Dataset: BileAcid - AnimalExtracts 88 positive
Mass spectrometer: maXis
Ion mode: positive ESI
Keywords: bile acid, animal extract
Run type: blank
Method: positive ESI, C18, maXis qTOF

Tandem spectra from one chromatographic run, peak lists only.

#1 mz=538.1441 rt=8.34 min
Very strong (above 50% of base peak)	223.0635 225.0444 299.0616
Strong (20-50%)	167.0565 300.0630
Medium (5-20%)	224.0663 226.0439 227.0383 256.2657 281.0531 282.2815 283.0457 299.3067 301.0601 344.9775 359.0289 415.0337 418.9977 503.1034 536.6089
Weak (below 5%)	125.0921 207.0337 280.2680 283.2701 285.0386 318.7873 345.9785 499.2812

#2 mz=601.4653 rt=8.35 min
Very strong (above 50% of base peak)	601.4672
Medium (5-20%)	135.1156 151.1475 177.1257 187.1369 207.1014 263.1639 419.9968 558.0344 569.4008 599.4332

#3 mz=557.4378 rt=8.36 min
Very strong (above 50% of base peak)	557.4438
Medium (5-20%)	100.0804 279.2879 280.2643 281.2652 282.2802 283.2795 298.2926 299.0659 300.2998
Weak (below 5%)	225.0334 286.0355 297.2661 384.2423 388.2294

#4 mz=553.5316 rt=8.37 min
Very strong (above 50% of base peak)	280.2635 282.2800
Strong (20-50%)	281.2904 283.2805 297.2934 299.3078 511.3002 550.6288 551.6258
Medium (5-20%)	225.0413 225.0630 279.2810 285.0093 298.2899 300.3230 373.0807 535.5222 536.5100
Weak (below 5%)	117.0908 135.1233 169.1908 266.0641 286.3022 298.3445 308.3029 438.8208 514.1889 551.5835

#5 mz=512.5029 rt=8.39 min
Very strong (above 50% of base peak)	256.2636 283.2656
Strong (20-50%)	512.5024
Medium (5-20%)	257.2657 274.2685 284.2658
Weak (below 5%)	95.0871 123.1191 228.2293 311.2953 509.5829

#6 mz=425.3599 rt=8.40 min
Very strong (above 50% of base peak)	425.3623
Strong (20-50%)	169.0333
Medium (5-20%)	135.0312 171.0182 325.3303
Weak (below 5%)	108.0879 124.0893 151.0253 192.0527 256.1340 268.2810 324.3217 332.1544 423.2179

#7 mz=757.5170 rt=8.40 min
Very strong (above 50% of base peak)	184.0719
Strong (20-50%)	757.5197
Medium (5-20%)	175.1354 233.1748 313.2001 331.2068 429.2934 447.2906 563.3724
Weak (below 5%)	126.0609 133.0840 176.1428 234.1772 291.2170 355.0707 395.2521 457.8327

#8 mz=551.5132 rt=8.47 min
Very strong (above 50% of base peak)	282.2775 296.2585
Strong (20-50%)	281.2934 295.2750 299.3060 313.2852
Medium (5-20%)	268.2310 280.2626 283.2813 297.2650 297.2924 299.0649 310.3134 314.2917 355.0669 551.5157
Weak (below 5%)	96.0896 115.9631 213.1213 223.0693 239.2485 254.2472 284.2820 309.2776 315.2866 324.2925

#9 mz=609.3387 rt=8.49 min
Very strong (above 50% of base peak)	609.3394
Medium (5-20%)	223.0652 299.0616 355.0737
Weak (below 5%)	169.1360 225.0425 239.0917 285.0125 300.0589 312.3129 356.0713 418.9941 606.4308 607.3304

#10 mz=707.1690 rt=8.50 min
Very strong (above 50% of base peak)	707.1694
Medium (5-20%)	167.0545 223.0640 285.0138 299.0639 300.0601 355.0715 356.0707 357.0676 359.0315 360.0259 361.0305
Weak (below 5%)	224.0648 225.0438 226.0500 286.0069 287.0054 301.0611 303.0174 305.0216 358.0702 359.0608 371.1078 374.0796 375.0739 375.0966 431.0814 705.1438

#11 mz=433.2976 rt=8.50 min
Very strong (above 50% of base peak)	213.0058 229.0021 232.9957 247.0129
Strong (20-50%)	197.0128 217.0014 231.0142 267.0901
Medium (5-20%)	179.0031 180.9783 194.9958 198.0099 198.9921 210.9870 214.0066 214.9858 218.9986 230.0037 232.0234 233.9949 248.0136 248.9927 281.1052 301.0942 433.3005
Weak (below 5%)	220.0030 234.9949 297.1005

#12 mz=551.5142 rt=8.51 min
Very strong (above 50% of base peak)	282.2810 296.2587
Strong (20-50%)	283.2875 295.2756 297.2609 313.2866
Medium (5-20%)	223.0648 225.0499 268.2316 279.2773 280.2654 281.2953 298.3480 299.0581 299.3046 300.3069 355.0673 535.5430
Weak (below 5%)	95.0830 148.0028 193.9762 237.0834 373.0728

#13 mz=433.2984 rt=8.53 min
Very strong (above 50% of base peak)	197.0113 213.0059 229.0012 232.9970 247.0124
Strong (20-50%)	198.9910 214.9890 217.0018 231.0170 267.0886
Medium (5-20%)	179.0016 182.9958 194.9966 196.9736 198.0151 199.9880 210.9874 214.0066 229.9997 233.9970 234.9932 248.0150 248.9962 268.0919 281.1069 283.0862 297.1008 433.2948

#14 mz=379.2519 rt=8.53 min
Very strong (above 50% of base peak)	209.0474
Strong (20-50%)	210.0462
Medium (5-20%)	193.0545 194.0506 211.0470 225.0451 293.1458
Weak (below 5%)	171.0287 196.0360 197.0103 213.1540

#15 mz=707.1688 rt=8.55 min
Very strong (above 50% of base peak)	707.1680
Medium (5-20%)	299.0624 355.0691 356.0700 357.0676
Weak (below 5%)	167.0560 223.0635 224.0644 225.0467 227.0412 285.0097 286.0101 287.0071 300.0620 301.0601 302.0592 358.0686 359.0286 360.0285 361.0269 362.0258 371.1018 372.1018 373.0972 429.0869 430.0901 431.0871 432.0867

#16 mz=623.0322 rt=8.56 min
Very strong (above 50% of base peak)	540.0064 623.0319
Strong (20-50%)	393.9695 475.9927 477.9890 558.0175
Medium (5-20%)	289.9426 331.9536 351.9605 413.9771 415.9727 455.9868 457.9837 541.0078
Weak (below 5%)	287.9471 290.9268 291.9378 353.9547 373.9649 478.9906 559.0195

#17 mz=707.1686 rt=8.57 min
Very strong (above 50% of base peak)	707.1688
Medium (5-20%)	223.0634 299.0614 300.0648 301.0620 355.0708 356.0705 357.0683 359.0290 361.0270
Weak (below 5%)	167.0558 224.0650 225.0493 226.0457 227.0418 285.0099 286.0110 287.0074 302.0579 303.0194 305.0175 358.0685 360.0291 362.0267 371.1008 373.0895 430.0868 431.0860

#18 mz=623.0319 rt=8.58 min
Very strong (above 50% of base peak)	540.0074 623.0328
Strong (20-50%)	477.9893 558.0178
Medium (5-20%)	331.9541 351.9609 393.9704 413.9772 415.9728 455.9887 457.9830 475.9939 541.0093
Weak (below 5%)	289.9441 329.9590 353.9569 478.9890 559.0238

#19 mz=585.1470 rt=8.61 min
Very strong (above 50% of base peak)	585.1442
Strong (20-50%)	558.0194
Medium (5-20%)	123.1157 177.1289 178.1317 207.1021 219.1380 225.0436 227.0480 413.9780 475.9859 559.0147
Weak (below 5%)	133.0866 226.0416 241.0274 241.1335 248.1656 263.1708 282.2807 287.9487 310.3085 311.0011 384.2320 392.0456 393.9696 455.9969 583.3528 583.4369

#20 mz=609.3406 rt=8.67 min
Very strong (above 50% of base peak)	299.0620 609.3408
Strong (20-50%)	223.0645 355.0712
Medium (5-20%)	152.1052 170.9857 225.0424 226.0459 237.1122 238.0607 266.9984 281.0554 285.0107 297.0831 300.0663 303.0197 337.3758 356.0674 373.0851

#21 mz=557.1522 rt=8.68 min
Very strong (above 50% of base peak)	557.1509
Medium (5-20%)	223.0665 225.0419 225.0608 226.0461 227.0436 285.0085 287.0038 299.0674 300.0604 301.0612 302.0633 303.0170 356.0737 357.0694
Weak (below 5%)	224.0643 228.0426 240.0937 241.0902 286.0099 288.0082 303.0581 304.0208 305.0233 358.0723 361.0340 373.0909 375.0764

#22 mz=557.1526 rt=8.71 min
Very strong (above 50% of base peak)	557.1520
Medium (5-20%)	223.0647 224.0652 225.0449 226.0482 227.0398 299.0663 300.0636 301.0559 555.4082
Weak (below 5%)	123.1214 189.0109 205.1968 207.0302 216.1683 229.0348 252.2378 255.2325 282.2763 283.0303 358.0810 361.0344 554.3915 555.4664

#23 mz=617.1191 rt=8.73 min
Very strong (above 50% of base peak)	617.1193
Medium (5-20%)	223.0632 225.0436 299.0619 300.0634 301.0603 357.0688
Weak (below 5%)	207.0311 224.0644 226.0441 227.0417 228.0404 281.0476 283.0479 285.0119 286.0099 287.0076 302.0610 303.0603 355.0720 356.0705 358.0666 359.0646 373.0883 374.0808 375.0807 540.0038 558.0186

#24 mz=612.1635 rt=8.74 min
Very strong (above 50% of base peak)	223.0637 299.0620 355.0698
Strong (20-50%)	225.0431 300.0630
Medium (5-20%)	224.0643 226.0438 227.0351 281.0519 285.0099 297.0830 301.0602 303.0205 356.0710 357.0684 373.0816

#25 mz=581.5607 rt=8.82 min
Very strong (above 50% of base peak)	280.2632 282.2788 324.2914
Strong (20-50%)	281.2922 297.2920 310.3117 311.3120 325.2934 327.3360
Medium (5-20%)	279.2810 281.2686 283.2851 298.2712 299.3044 300.3070 308.2953 309.3289 323.3068 341.3185 563.5435 564.5472
Weak (below 5%)	309.2977 326.2702 342.3212 343.3185 558.0170 561.5291 579.5463

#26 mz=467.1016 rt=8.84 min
Very strong (above 50% of base peak)	467.1020
Weak (below 5%)	167.0540 169.0571 189.0142 212.2360 224.0659 227.0429 283.2642 301.0533 329.1792 361.0286 362.0263 439.8746 465.2368

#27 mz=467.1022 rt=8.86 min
Very strong (above 50% of base peak)	467.1006
Medium (5-20%)	189.0148 329.1722 361.0360
Weak (below 5%)	121.1030 149.0493 163.1499 171.0045 172.0171 181.9537 212.2298 225.0407 225.0598 226.0408 291.1625 310.3066 330.1731 337.1957 343.0110 465.2526 465.2903

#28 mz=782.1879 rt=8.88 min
Very strong (above 50% of base peak)	782.1857
Medium (5-20%)	223.0631 225.0435 286.0075 299.0606 300.0626 301.0603 355.0677 356.0710 357.0663 358.0692 359.0680 361.0250 373.0951
Weak (below 5%)	167.0547 184.0742 224.0655 225.0607 285.0057 302.0600 359.0259 360.0296 362.0263 371.0983 374.0878 375.0791 429.0897 431.0906

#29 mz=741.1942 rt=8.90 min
Very strong (above 50% of base peak)	299.0621 359.0290
Strong (20-50%)	167.0558 225.0432 239.0956 300.0628 415.0372
Medium (5-20%)	149.0450 240.0960 281.0515 285.0102 301.0599 341.0184 344.9771 355.0708 360.0288 361.0266 416.0385 417.0366 429.0888
Weak (below 5%)	168.0556 221.0851 226.0443 345.9767 356.0714 430.0901 503.1084

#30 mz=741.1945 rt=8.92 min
Very strong (above 50% of base peak)	299.0619 359.0284
Strong (20-50%)	167.0556 225.0432 239.0952 300.0628 415.0369
Medium (5-20%)	149.0453 240.0961 281.0509 285.0102 301.0602 341.0174 344.9768 355.0703 356.0713 360.0290 361.0270 416.0379 429.0886
Weak (below 5%)	168.0562 221.0845 226.0436 241.0925 342.9991 345.9775 417.0337 503.1066

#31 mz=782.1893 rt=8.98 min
Very strong (above 50% of base peak)	782.1873
Medium (5-20%)	184.0755 355.0713 356.0717 357.0693 359.0294 360.0295
Weak (below 5%)	168.0533 223.0656 224.0614 225.0695 240.0981 285.0159 286.0084 299.0665 300.0630 301.0563 302.0551 358.0634 361.0262 362.0235 363.0305 372.1053 375.0859 417.0290 430.0950 431.0878 432.0923

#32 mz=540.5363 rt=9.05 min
Very strong (above 50% of base peak)	256.2626 282.2797 311.2978 540.5363
Strong (20-50%)	283.2672 284.2960
Medium (5-20%)	98.1051 134.0581 173.0858 257.2602 274.2655 281.2935 285.3040 299.3063 302.3113 312.3003 313.2931 315.0795 317.8068 399.1255 538.5777 538.6193

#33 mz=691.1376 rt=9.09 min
Very strong (above 50% of base peak)	691.1368
Medium (5-20%)	299.0621 357.0689
Weak (below 5%)	223.0643 224.0642 225.0514 226.0447 227.0406 283.0470 285.0081 286.0114 287.0074 297.0809 298.0858 300.0621 301.0598 302.0606 355.0696 356.0696 358.0683 359.0287 359.0666 360.0265 361.0276 371.1011 373.0981 375.0826 431.0889

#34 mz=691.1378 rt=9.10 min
Very strong (above 50% of base peak)	691.1371
Medium (5-20%)	299.0629 357.0681
Weak (below 5%)	223.0647 224.0640 225.0449 226.0453 227.0402 283.0484 285.0103 286.0112 287.0069 297.0830 300.0631 301.0605 302.0614 355.0703 356.0714 358.0688 359.0302 359.0606 360.0314 361.0263 371.1010 373.0978 374.0947 430.0924 431.0886

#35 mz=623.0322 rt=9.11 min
Very strong (above 50% of base peak)	540.0060 623.0320
Strong (20-50%)	393.9709 475.9929 477.9904 558.0166
Medium (5-20%)	289.9433 299.0620 331.9550 351.9595 413.9774 415.9729 455.9885 457.9824 478.9853 541.0086
Weak (below 5%)	125.9916 223.0638 225.0441 269.9380 291.9392 309.9519 329.9583 333.9490 353.9578 395.9679

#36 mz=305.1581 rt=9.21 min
Very strong (above 50% of base peak)	305.1575
Medium (5-20%)	119.0732 212.2378 213.2431 286.1094
Weak (below 5%)	179.1449

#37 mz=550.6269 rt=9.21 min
Very strong (above 50% of base peak)	550.6273
Medium (5-20%)	280.2614 282.2841 298.2688 548.0494
Weak (below 5%)	239.0870 296.2509 297.2843 298.3497 299.2868 315.3008 509.3478 547.4356 548.6071

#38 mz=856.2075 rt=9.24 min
Very strong (above 50% of base peak)	856.2053
Strong (20-50%)	355.0704 357.0700
Medium (5-20%)	223.0611 225.0603 287.0084 299.0639 300.0600 301.0594 356.0707 359.0282 360.0293 361.0282 372.1025 373.0964 431.0880
Weak (below 5%)	224.0670 240.0966 286.0079 288.0103 302.0620 303.0568 358.0618 371.1052 374.0866 375.0775 430.0903 446.1270

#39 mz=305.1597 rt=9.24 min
Very strong (above 50% of base peak)	305.1574
Medium (5-20%)	212.2371 213.2404
Weak (below 5%)	134.1023 136.1095 171.0145 189.1214

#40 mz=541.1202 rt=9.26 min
Very strong (above 50% of base peak)	541.1206
Medium (5-20%)	299.0615 301.0596
Weak (below 5%)	167.0559 168.0561 169.0535 225.0445 227.0380 239.0956 256.2629 281.0519 282.0546 283.0427 283.2678 284.0426 284.2922 300.0618 302.0587 303.0594 311.2960 344.9806 346.9746 347.9759 361.0272 417.0362 418.0333

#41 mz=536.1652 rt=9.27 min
Very strong (above 50% of base peak)	299.0620
Strong (20-50%)	167.0558 300.0626 344.9765
Medium (5-20%)	149.0456 223.0652 225.0432 239.0951 281.0512 301.0605 345.9766 359.0294 415.0376 416.0386
Weak (below 5%)	168.0554 282.0517 283.0346 346.9738 360.0265

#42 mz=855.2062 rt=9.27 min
Very strong (above 50% of base peak)	855.2059
Medium (5-20%)	299.0618 355.0698 356.0711 357.0677 359.0284 360.0302 361.0263
Weak (below 5%)	167.0559 223.0633 224.0659 225.0454 285.0107 286.0095 287.0077 300.0635 301.0589 358.0677 362.0267 371.1015 372.1022 373.0966 374.0927 375.0827 429.0883 430.0887 431.0888 447.1190

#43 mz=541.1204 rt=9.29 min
Very strong (above 50% of base peak)	541.1204
Weak (below 5%)	167.0558 168.0565 169.0526 256.2638 299.0611 300.0631 301.0596 302.0597 303.0593 311.2944 346.9759

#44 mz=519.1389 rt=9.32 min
Very strong (above 50% of base peak)	167.0557 299.0612
Strong (20-50%)	300.0641 344.9775
Medium (5-20%)	149.0476 168.0573 225.0461 239.0943 281.0534 282.0526 283.0319 284.0315 301.0634 345.9758 346.9762 359.0267 415.0431 517.3649
Weak (below 5%)	147.0683 223.0622 285.0194 326.9676 341.0157 360.0293 417.0262

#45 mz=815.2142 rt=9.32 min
Very strong (above 50% of base peak)	239.0951 299.0634 355.0690
Strong (20-50%)	167.0550 225.0417 300.0627 356.0712 359.0323
Medium (5-20%)	149.0462 168.0531 240.0977 241.0997 281.0515 285.0114 287.0111 301.0607 303.0188 304.0216 344.9696 345.9757 357.0695 358.0611 360.0316 373.0824 374.0782 415.0391 418.9968 429.0894

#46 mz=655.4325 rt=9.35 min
Very strong (above 50% of base peak)	460.2941 655.4333
Strong (20-50%)	445.2686 461.2997
Medium (5-20%)	167.0561 239.0922 255.1352 446.2693 462.3015
Weak (below 5%)	225.0478 228.1457 237.0789 238.0881 362.9876 364.9816 417.2359 443.2913 447.2769 570.3892 653.5394

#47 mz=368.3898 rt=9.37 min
Very strong (above 50% of base peak)	368.3900
Weak (below 5%)	97.1070 102.0923 116.1069 121.1056 144.1411 153.0898 166.0833 202.1618 226.2608 284.2957 285.0099 299.0556 309.0896 324.3285 366.3179 366.4133

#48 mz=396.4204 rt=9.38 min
Very strong (above 50% of base peak)	396.4202
Medium (5-20%)	130.1581 284.2964 340.3606
Weak (below 5%)	152.1092 179.1059 209.0738 293.1468

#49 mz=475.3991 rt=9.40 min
Very strong (above 50% of base peak)	171.0142
Strong (20-50%)	155.0197
Medium (5-20%)	121.0129 137.0053 156.0185 157.0182 169.0376 172.0137 173.0121 223.1158 239.1157 473.3719 475.4033
Weak (below 5%)	154.0122 181.0814 205.1144 236.1681 391.3065 392.3044 403.2528 419.2547 441.3277 472.3645

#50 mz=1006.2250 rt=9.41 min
Very strong (above 50% of base peak)	1006.2244
Medium (5-20%)	223.0654 224.0684 225.0592 299.0731 300.0546 303.0596 355.0695 356.0698 357.0689 358.0626 359.0378 372.0964 373.0700 373.1028 374.0795 375.0842 429.0990 430.0994 431.0898 569.3915
Weak (below 5%)	448.1444 1004.2479

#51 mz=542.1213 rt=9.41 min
Very strong (above 50% of base peak)	256.2633 311.2926 540.5372 542.1219
Strong (20-50%)	283.2641 284.2954
Medium (5-20%)	168.0564 230.2440 257.2742 263.0999 274.2741 299.0574 301.0574 312.2999 357.2110 362.0226 369.1906 539.4689 540.4059
